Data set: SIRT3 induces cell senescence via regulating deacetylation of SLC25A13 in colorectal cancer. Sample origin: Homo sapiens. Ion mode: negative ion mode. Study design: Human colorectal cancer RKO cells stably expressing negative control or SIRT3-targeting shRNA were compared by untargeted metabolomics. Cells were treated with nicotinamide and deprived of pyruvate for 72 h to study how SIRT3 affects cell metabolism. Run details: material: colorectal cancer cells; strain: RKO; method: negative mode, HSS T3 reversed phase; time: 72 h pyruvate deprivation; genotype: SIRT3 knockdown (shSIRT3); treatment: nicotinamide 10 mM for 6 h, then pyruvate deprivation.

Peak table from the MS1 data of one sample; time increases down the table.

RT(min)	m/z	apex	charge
8.17	354.998	4.2e5	-
8.17	227.066	4.0e5	-
8.17	401.166	3.6e5	-
8.17	202.070	3.6e5	-
8.17	406.127	2.7e5	-
8.19	221.092	2.2e6	-
8.19	261.054	1.8e6	-
8.19	505.107	1.6e6	-
8.19	266.102	1.5e6	-
8.19	473.133	1.4e6	-
8.19	434.122	1.4e6	-
8.19	236.091	1.2e6	-
8.19	314.134	1.1e6	-
8.19	187.107	1.1e6	-
8.19	190.016	9.9e5	-
8.19	249.062	9.5e5	-
8.19	201.123	9.4e5	-
8.19	141.029	9.2e5	-
8.19	424.135	7.5e5	-
8.19	434.213	7.1e5	-
8.19	372.140	6.9e5	-
8.19	533.154	5.9e5	-
8.19	315.082	5.8e5	-
8.19	162.018	4.9e5	-
8.19	215.008	4.7e5	-
8.19	631.936	2.9e5	-
8.20	129.017	1.8e6	-
8.20	359.100	1.7e6	-
8.20	234.079	1.0e6	-
8.20	192.032	9.7e5	-
8.20	235.107	8.6e5	-
8.20	404.112	7.6e5	-
8.20	311.100	5.6e5	-
8.20	342.129	4.7e5	-
8.20	224.055	4.2e5	-
8.20	368.119	3.6e5	-
8.20	403.182	3.3e5	-
8.20	284.124	2.9e5	-
8.22	271.092	2.2e6	-
8.22	227.102	1.9e6	-
8.22	279.083	1.5e6	-
8.22	553.126	1.5e6	-
8.22	259.038	1.4e6	-
8.22	317.098	1.3e6	-
8.22	501.193	1.1e6	-
8.22	302.064	1.0e6	-
8.22	451.094	9.4e5	-
8.22	433.136	8.7e5	-
8.22	225.087	7.0e5	-
8.22	273.144	6.2e5	-
8.22	130.085	5.5e5	-
8.22	308.098	5.3e5	-
8.22	443.142	5.1e5	-
8.22	373.171	4.3e5	-
8.22	468.125	4.1e5	-
8.22	359.156	3.2e5	-
8.22	438.150	2.0e5	-
8.23	459.194	2.4e6	-
8.23	88.038	2.3e6	-
8.23	490.123	2.2e6	1
8.23	316.079	2.1e6	-
8.23	568.189	1.8e6	-
8.23	318.027	1.7e6	-
8.23	317.019	1.7e6	-
8.23	271.014	1.5e6	-
8.23	303.118	1.4e6	-
8.23	374.155	1.3e6	-
8.23	219.099	1.2e6	-
8.23	313.025	1.2e6	-
8.23	216.086	1.1e6	-
8.23	161.080	9.4e5	-
8.23	272.022	9.4e5	-
8.23	306.990	8.9e5	-
8.23	144.028	7.3e5	-
8.23	227.139	7.0e5	-
8.23	899.372	6.1e5	-
8.23	276.061	5.6e5	-
8.23	267.019	5.5e5	-
8.23	359.030	5.5e5	-
8.23	330.166	5.4e5	-
8.23	474.119	4.6e5	-
8.23	320.027	4.6e5	-
8.23	462.154	4.3e5	-
8.23	328.150	3.8e5	-
8.23	468.160	3.7e5	-
8.23	172.096	3.7e5	-
8.23	159.039	2.3e5	-
8.25	343.096	2.2e6	-
8.25	525.164	8.3e5	-
8.25	346.160	7.9e5	-
8.25	388.171	6.7e5	-
8.25	298.140	6.2e5	-
8.25	274.022	6.0e5	-
8.25	440.131	5.6e5	-
8.25	279.134	4.8e5	-
8.25	118.049	3.8e5	-
8.25	85.028	3.4e5	-
8.25	386.101	2.3e5	-
8.25	819.016	2.1e5	-
8.25	194.056	2.1e5	-
